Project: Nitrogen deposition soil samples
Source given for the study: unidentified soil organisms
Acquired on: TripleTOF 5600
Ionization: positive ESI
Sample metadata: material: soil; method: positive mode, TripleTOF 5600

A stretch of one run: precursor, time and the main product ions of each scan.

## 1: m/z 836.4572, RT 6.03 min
strong (>30%): 415.209
medium (5-30%): 119.086 135.081 405.231 421.213 422.228 422.253 432.235
weak (<5%): 281.139 437.188

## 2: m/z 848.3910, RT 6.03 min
strong (>30%): 119.086 415.212 416.215 417.219
medium (5-30%): 120.089 135.081 281.139 282.142 432.239 433.242 434.245
weak (<5%): 434.184

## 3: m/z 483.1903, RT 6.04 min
strong (>30%): 215.040 349.114 483.190
medium (5-30%): 69.046 83.001 119.085 129.002 133.019 139.022 153.003 167.023 171.012 231.031 279.231
weak (<5%): 141.003 173.098

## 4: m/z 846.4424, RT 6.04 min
strong (>30%): 415.211
medium (5-30%): 119.086 135.081 281.139 432.238

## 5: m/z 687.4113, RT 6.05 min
strong (>30%): 437.194 516.150 687.411
medium (5-30%): 119.085 120.082 135.083 199.145 273.174 273.191 277.123 348.184 376.195 415.202 416.218 429.096 459.292

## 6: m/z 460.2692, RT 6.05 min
strong (>30%): 119.085 415.208
medium (5-30%): 46.068 107.085 135.079 281.137
weak (<5%): 147.067

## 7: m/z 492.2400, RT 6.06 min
strong (>30%): 107.049 145.066 163.076 325.143
medium (5-30%): 121.070 131.051 133.065 159.077 189.091 207.102 251.097 251.117 265.123 269.129 277.121 295.130 325.163 429.162

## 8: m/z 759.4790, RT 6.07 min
strong (>30%): 119.084 415.215
medium (5-30%): 72.083 135.080 275.195 281.134 292.234 310.278 328.250 415.183 416.201 416.229 432.227 438.204
weak (<5%): 437.196

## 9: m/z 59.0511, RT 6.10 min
strong (>30%): 43.021
medium (5-30%): 41.042 42.015 44.029 59.051
weak (<5%): 53.004

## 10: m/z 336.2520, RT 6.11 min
strong (>30%): 336.252
weak (<5%): 290.199

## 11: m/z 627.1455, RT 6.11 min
strong (>30%): 627.143
medium (5-30%): 285.076 521.129 538.099 553.153 561.096 576.116 591.134 609.143
weak (<5%): 107.090 119.086 257.076 257.095 490.097 535.111 591.111

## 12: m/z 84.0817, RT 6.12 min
strong (>30%): 41.042 42.037
medium (5-30%): 43.057 57.938

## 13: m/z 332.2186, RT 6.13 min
strong (>30%): 332.217
medium (5-30%): 91.053 105.067 115.052 279.231
weak (<5%): 87.044 95.085 107.048 109.100 165.079 261.230

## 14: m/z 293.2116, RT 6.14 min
strong (>30%): 67.057 69.070 77.037 79.055 81.069 91.054 93.070 95.050 107.046 107.086 117.066 133.102 163.112
medium (5-30%): 57.071 83.088 92.057 97.064 101.064

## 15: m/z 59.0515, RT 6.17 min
strong (>30%): 43.021
medium (5-30%): 42.015 59.051
weak (<5%): 41.041 53.008

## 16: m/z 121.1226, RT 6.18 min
strong (>30%): 41.041 43.057

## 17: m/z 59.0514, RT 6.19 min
strong (>30%): 43.020
medium (5-30%): 41.042 42.014
weak (<5%): 53.004 59.051

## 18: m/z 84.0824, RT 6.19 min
strong (>30%): 42.038
medium (5-30%): 41.042 43.058

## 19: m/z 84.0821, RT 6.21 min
strong (>30%): 42.037
medium (5-30%): 41.041 43.057 57.935
weak (<5%): 68.051

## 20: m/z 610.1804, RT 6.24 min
strong (>30%): 266.995 281.052 355.068 610.182
medium (5-30%): 73.050 147.064 221.083 221.100 341.018 355.095 400.984 415.031 489.051
weak (<5%): 507.200 508.193

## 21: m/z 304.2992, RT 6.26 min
strong (>30%): 91.055 212.235 304.297
medium (5-30%): 58.067

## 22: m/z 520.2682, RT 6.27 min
strong (>30%): 46.070 520.270
medium (5-30%): 105.069 107.048 115.056 223.068
weak (<5%): 133.063

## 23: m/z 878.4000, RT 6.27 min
strong (>30%): 155.071 878.391
medium (5-30%): 69.035 241.107 327.143 413.188
weak (<5%): 69.043 241.127 334.239 431.178 499.208

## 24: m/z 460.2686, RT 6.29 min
strong (>30%): 119.085 135.080 415.207
medium (5-30%): 46.071 88.074 133.061 182.189 281.133
weak (<5%): 133.105

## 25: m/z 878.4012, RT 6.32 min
strong (>30%): 155.071 878.394
medium (5-30%): 241.106 327.146 345.153 413.174 431.187 517.240 585.270 603.264
weak (<5%): 69.036 173.079 241.086 241.126 259.108 259.124 413.191 689.301

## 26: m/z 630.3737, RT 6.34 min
strong (>30%): 318.240 334.232 335.128 335.225 337.250 515.251 589.277
medium (5-30%): 308.087 316.228 317.243 321.201 331.170 336.139 336.259 352.223 403.210 433.226 559.366

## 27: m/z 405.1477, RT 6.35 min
strong (>30%): 105.070 107.049 387.228
medium (5-30%): 57.071 77.036 85.063 91.054 133.064 147.120 213.088 295.176 305.151
weak (<5%): 143.083

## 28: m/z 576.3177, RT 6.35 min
strong (>30%): 323.129 425.192
medium (5-30%): 291.099 293.078 531.239 558.348 576.322

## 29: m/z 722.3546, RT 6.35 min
strong (>30%): 483.177
medium (5-30%): 137.056 163.081 185.070 215.073 217.092 304.306 325.092 377.141 451.139 585.257 603.246 603.271

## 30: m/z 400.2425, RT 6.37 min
strong (>30%): 336.223
medium (5-30%): 88.078

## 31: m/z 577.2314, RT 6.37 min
strong (>30%): 531.224 577.228
medium (5-30%): 292.116 324.140

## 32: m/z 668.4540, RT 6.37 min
strong (>30%): 243.214 261.218 278.245 425.186
medium (5-30%): 128.113 133.066 137.131 161.140 177.059 261.231 278.264 342.015 517.174 588.318
weak (<5%): 109.102 353.312

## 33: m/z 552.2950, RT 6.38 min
strong (>30%): 107.049 133.064 145.065 163.076 325.135 511.337
medium (5-30%): 119.046 121.064 147.079 177.090 239.107 269.119 295.133 307.134 325.151 475.223 493.222 517.178

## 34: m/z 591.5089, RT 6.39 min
strong (>30%): 243.211 261.219 278.248 574.312
medium (5-30%): 81.070 86.095 107.047 121.102 123.116 145.100 147.114 161.131 163.145 165.093 173.131 177.157 179.144 187.145

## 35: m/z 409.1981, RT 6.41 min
strong (>30%): 409.204
medium (5-30%): 106.072 107.050 108.055 114.129

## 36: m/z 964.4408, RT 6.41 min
strong (>30%): 964.437
medium (5-30%): 155.071 241.106 327.143 413.186 431.192
weak (<5%): 69.034 327.164 345.154 499.192 499.216 517.221 517.247 585.259 603.244 603.275 843.333 947.415

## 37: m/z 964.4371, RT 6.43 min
strong (>30%): 964.434
medium (5-30%): 155.069 241.104 327.140 499.220
weak (<5%): 69.034 259.115 345.154 345.163 413.176 431.194 517.223 585.252 603.282 671.297 689.286 757.340 947.409

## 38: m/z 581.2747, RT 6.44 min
strong (>30%): 291.115 323.135
medium (5-30%): 109.100 518.289

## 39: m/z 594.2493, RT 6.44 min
strong (>30%): 127.039 316.219 316.232
medium (5-30%): 83.048

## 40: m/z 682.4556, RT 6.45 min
strong (>30%): 278.258 682.447 682.462
medium (5-30%): 86.095 100.111 137.133 199.188 243.216 261.217 382.393 624.376 624.391 646.611 664.645
weak (<5%): 91.056 133.062

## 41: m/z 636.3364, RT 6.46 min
strong (>30%): 383.152 485.210
medium (5-30%): 229.089 291.103 305.147 368.122 485.229
weak (<5%): 245.102 323.120

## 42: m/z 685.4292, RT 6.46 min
strong (>30%): 294.178 520.336 667.415 667.441
medium (5-30%): 133.062 167.113 294.199 407.257 667.388

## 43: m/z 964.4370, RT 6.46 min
strong (>30%): 964.436
medium (5-30%): 155.070 241.107 327.144 413.183
weak (<5%): 69.034 173.083 259.117 345.152 431.185 499.211 517.221 585.257 603.260 671.288 671.314 689.311 757.345

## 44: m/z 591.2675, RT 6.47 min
strong (>30%): 83.049 101.060 227.093 243.210 245.102 261.227 313.068 349.116 409.140 489.193 511.177 574.299
medium (5-30%): 55.055 291.108 315.145 327.134 327.145 469.162

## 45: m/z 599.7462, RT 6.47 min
strong (>30%): 83.049 227.090 327.144 425.105 499.667
medium (5-30%): 55.057 97.028 101.060 194.993 277.032 281.068 349.127 399.102 411.134 426.115 499.160 511.180 529.178

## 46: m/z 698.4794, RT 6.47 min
strong (>30%): 582.384 599.716 681.435 681.457
medium (5-30%): 142.155 169.095 199.147 366.232 383.147 384.246 636.448 657.319 681.485
weak (<5%): 139.006

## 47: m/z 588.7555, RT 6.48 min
strong (>30%): 83.049 227.091 245.103 327.145
medium (5-30%): 55.056 81.035 97.029 101.059 127.040 209.075 263.105 294.244 309.134 469.703 471.196 489.195 490.195 507.190

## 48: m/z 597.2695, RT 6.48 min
strong (>30%): 83.051 227.092 245.102 327.146 489.197
medium (5-30%): 55.057 97.029 101.060 127.039 209.081 228.094 309.134 328.148 453.184 471.189 490.195 507.211 571.236

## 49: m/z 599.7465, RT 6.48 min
strong (>30%): 83.050 227.092 327.144 499.667
medium (5-30%): 55.056 97.028 101.060 139.010 235.028 309.075 328.147 349.120 399.112 409.146 425.112 426.111 436.154 499.158

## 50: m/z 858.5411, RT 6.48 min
strong (>30%): 823.496
medium (5-30%): 379.238 492.318 509.258 563.337 563.367 676.444 676.471 805.498 823.461 855.307 855.344 856.326
weak (<5%): 599.706 611.269 708.443

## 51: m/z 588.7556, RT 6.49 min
strong (>30%): 83.049 227.092 245.103 327.144
medium (5-30%): 55.056 55.064 97.028 101.059 127.040 183.105 209.080 228.101 309.133 453.180 471.183 489.194

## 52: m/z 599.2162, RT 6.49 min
strong (>30%): 83.050 499.163 599.215
medium (5-30%): 97.030 101.059 139.006 227.090 235.029 253.073 281.076 309.134 327.144 336.098 365.091 399.117 425.111 436.142 499.665

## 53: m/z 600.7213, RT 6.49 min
strong (>30%): 83.050 227.093 327.146 600.720
medium (5-30%): 55.057 97.029 101.060 127.042 235.026 249.052 281.067 285.085 328.148 349.124 350.124 411.134 412.128 500.176

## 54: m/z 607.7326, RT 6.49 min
strong (>30%): 83.050 227.091 327.151
medium (5-30%): 55.057 97.034 101.060 209.078 283.011 309.137 327.129 383.058 415.090 443.078 443.097 501.105 503.133

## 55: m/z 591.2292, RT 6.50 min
strong (>30%): 83.050 227.092 313.084 409.120 409.141 411.132 591.221
medium (5-30%): 101.062 237.099 245.117 327.100 327.136 327.154 349.115 410.134 428.165 511.175 574.285

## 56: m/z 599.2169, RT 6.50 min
strong (>30%): 83.050 499.164 599.212
medium (5-30%): 97.028 139.007 194.994 199.026 227.093 235.028 249.043 281.071 309.061 325.060 327.143 336.098 399.109 425.111 499.662

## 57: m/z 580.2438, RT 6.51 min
strong (>30%): 83.050 227.092 245.103 327.144
medium (5-30%): 55.056 81.034 97.029 101.060 109.028 127.039 209.079 246.106 309.126 453.172 471.187 489.197 571.225
weak (<5%): 84.053

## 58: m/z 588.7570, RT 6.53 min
strong (>30%): 83.050 227.093 245.107 327.146
medium (5-30%): 81.034 97.031 101.061 107.051 109.032 209.085
weak (<5%): 81.073

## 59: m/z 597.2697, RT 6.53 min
strong (>30%): 83.050 227.090 245.103 327.143
medium (5-30%): 55.057 97.028 101.059 109.028 127.039 209.080 246.105 302.307 309.136 453.172 471.188 489.199
weak (<5%): 472.191 490.177

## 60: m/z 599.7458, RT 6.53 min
strong (>30%): 83.050 227.089 593.236
medium (5-30%): 55.056 101.059 194.994 209.080 249.047 283.047 327.140 327.159 328.140 349.126 411.117 425.112 499.175 499.655 499.689

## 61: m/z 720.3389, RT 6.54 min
strong (>30%): 499.166
medium (5-30%): 334.240 467.151 576.223 583.226
weak (<5%): 481.180

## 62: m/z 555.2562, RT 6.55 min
strong (>30%): 163.077 289.089 351.116 351.135 369.139 453.200
medium (5-30%): 133.064 155.104 207.062 237.094 277.088 277.217 291.096 319.100 537.356

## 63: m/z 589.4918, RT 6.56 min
strong (>30%): 277.217 294.246
medium (5-30%): 83.052 170.117 276.238 277.235 279.165 294.233 295.247 296.249
weak (<5%): 196.175

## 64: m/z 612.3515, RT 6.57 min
strong (>30%): 107.050 163.075 181.085 193.088 302.301 316.216 317.228 355.070
medium (5-30%): 223.133 281.051 318.243 334.242 336.257 356.072 417.045 594.300 595.342 612.353

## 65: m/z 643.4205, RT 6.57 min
strong (>30%): 314.271 643.428
medium (5-30%): 270.200 279.232 296.267 302.284 302.307 303.307 303.325 334.235 348.244 350.239 350.264 389.247 485.302 580.357
weak (<5%): 137.096 233.167

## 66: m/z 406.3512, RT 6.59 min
strong (>30%): 314.306 406.351
medium (5-30%): 132.100
weak (<5%): 80.049 100.081 133.061 134.064 254.288

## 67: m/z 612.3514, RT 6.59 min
strong (>30%): 163.075 316.220 317.223 318.237 357.073 525.286
medium (5-30%): 107.048 133.070 147.084 175.075 181.088 193.092 302.308 303.307 315.203 334.217 355.061 571.290

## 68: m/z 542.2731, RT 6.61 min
strong (>30%): 289.087 321.110 423.181
medium (5-30%): 261.093 306.095 391.157
weak (<5%): 290.092

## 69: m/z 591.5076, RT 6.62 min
strong (>30%): 280.261 294.244 296.259
medium (5-30%): 95.088 217.196 259.202 261.221 276.235 277.212 277.226 278.242 278.256 279.222 279.231 289.078 296.248 379.114 439.138

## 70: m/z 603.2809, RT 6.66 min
strong (>30%): 191.074 209.080 293.133
medium (5-30%): 85.065 123.078 177.056 181.048 181.093 245.076 291.155 294.245 329.220 334.244

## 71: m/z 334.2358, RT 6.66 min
strong (>30%): 334.237
medium (5-30%): 209.030

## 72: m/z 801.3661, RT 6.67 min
strong (>30%): 155.067 259.106 345.148 801.366
medium (5-30%): 69.036 173.081 241.099 241.113 294.237 381.233 397.294

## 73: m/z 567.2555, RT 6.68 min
strong (>30%): 567.253
medium (5-30%): 131.049 161.060 163.075 185.055 280.263 291.098 465.186
weak (<5%): 103.055 179.071 195.036 200.053 252.231 253.215 270.243 281.133 303.123 323.127

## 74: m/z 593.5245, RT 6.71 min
strong (>30%): 279.232 280.264 296.259
medium (5-30%): 95.087 125.096 245.224 261.219 263.234 278.242
weak (<5%): 163.157
